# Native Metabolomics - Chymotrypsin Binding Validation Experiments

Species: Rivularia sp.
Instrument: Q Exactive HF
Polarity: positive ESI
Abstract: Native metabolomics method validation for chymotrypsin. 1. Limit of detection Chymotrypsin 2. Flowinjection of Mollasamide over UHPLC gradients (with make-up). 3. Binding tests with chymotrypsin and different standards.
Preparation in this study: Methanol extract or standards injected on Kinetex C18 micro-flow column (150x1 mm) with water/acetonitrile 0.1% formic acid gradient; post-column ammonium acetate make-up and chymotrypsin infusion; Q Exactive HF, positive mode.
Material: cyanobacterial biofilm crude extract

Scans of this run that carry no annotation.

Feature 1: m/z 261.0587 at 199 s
strong (>30%): 131.0017 149.0122 177.0070 195.0173
medium (5-30%): 56.9654 66.0427 84.9602 167.0224 194.9422 194.9626 202.9541 205.0343 212.9518 220.9635 224.0223 232.9640 250.9763
weak (<5%): 167.0091

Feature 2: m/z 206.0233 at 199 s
strong (>30%): 66.0427 183.0072
medium (5-30%): 116.9667 178.0394
weak (<5%): 116.0534

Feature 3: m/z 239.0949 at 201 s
strong (>30%): 66.0427 183.0072 197.0233 200.9186
medium (5-30%): 56.9651 84.9603 85.0593 89.0598 91.0582 116.9663 141.0175 142.9820 154.9817 171.0457 172.9924 173.0414 182.9079 190.9851 191.0528 192.9665 209.0224 218.9290 221.0586 228.9144 239.0946
weak (<5%): 165.8154

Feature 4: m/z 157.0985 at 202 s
strong (>30%): 73.0474 91.0579 157.0985
medium (5-30%): 66.0427 72.9377 123.9594 141.9701

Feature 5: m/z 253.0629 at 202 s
strong (>30%): 84.9602 169.0114 187.0218
medium (5-30%): 102.9707 205.0322
weak (<5%): 193.0904

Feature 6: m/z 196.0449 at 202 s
strong (>30%): 116.9664 172.9923
medium (5-30%): 55.9352 68.0567 80.9455 98.9562 139.9823 142.9821 154.9815 171.0137 173.0286 190.9843 192.9643
weak (<5%): 130.9819 172.9755

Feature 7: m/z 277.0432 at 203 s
strong (>30%): 66.0426 211.0021
medium (5-30%): 116.9662 182.0013 183.0067 197.9943 235.1697
weak (<5%): 80.9453 192.9105 203.0227

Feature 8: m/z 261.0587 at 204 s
strong (>30%): 131.0017 149.0121 177.0069
medium (5-30%): 66.0428 83.9176 84.9599 166.9447 167.0225 187.0523 194.9422 194.9623 195.0175 202.9537 220.1069 241.8878 250.9742
weak (<5%): 57.0703

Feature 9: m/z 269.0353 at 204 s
strong (>30%): 140.9938 156.9889 159.0042 184.9834 202.9939
medium (5-30%): 66.0425 84.9603 89.9403 90.9481 135.9410 174.9987 177.0065 220.9057 221.1203 237.1319 244.9504

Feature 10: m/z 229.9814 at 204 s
strong (>30%): 68.0567 156.9889 174.9995
medium (5-30%): 50.0147 55.9349 66.0426 71.9298 72.9377 84.9597 90.9482 138.9468 155.9827 184.9843 224.0190
weak (<5%): 135.1719

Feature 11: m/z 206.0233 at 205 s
strong (>30%): 66.0427 183.0073
medium (5-30%): 80.9456 116.0534 116.9667 178.0382
weak (<5%): 116.9747 157.9867 181.9682

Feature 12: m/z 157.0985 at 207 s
strong (>30%): 73.0474 91.0578 157.0984
medium (5-30%): 66.0427 123.9592 141.9700
weak (<5%): 72.9378 138.9466
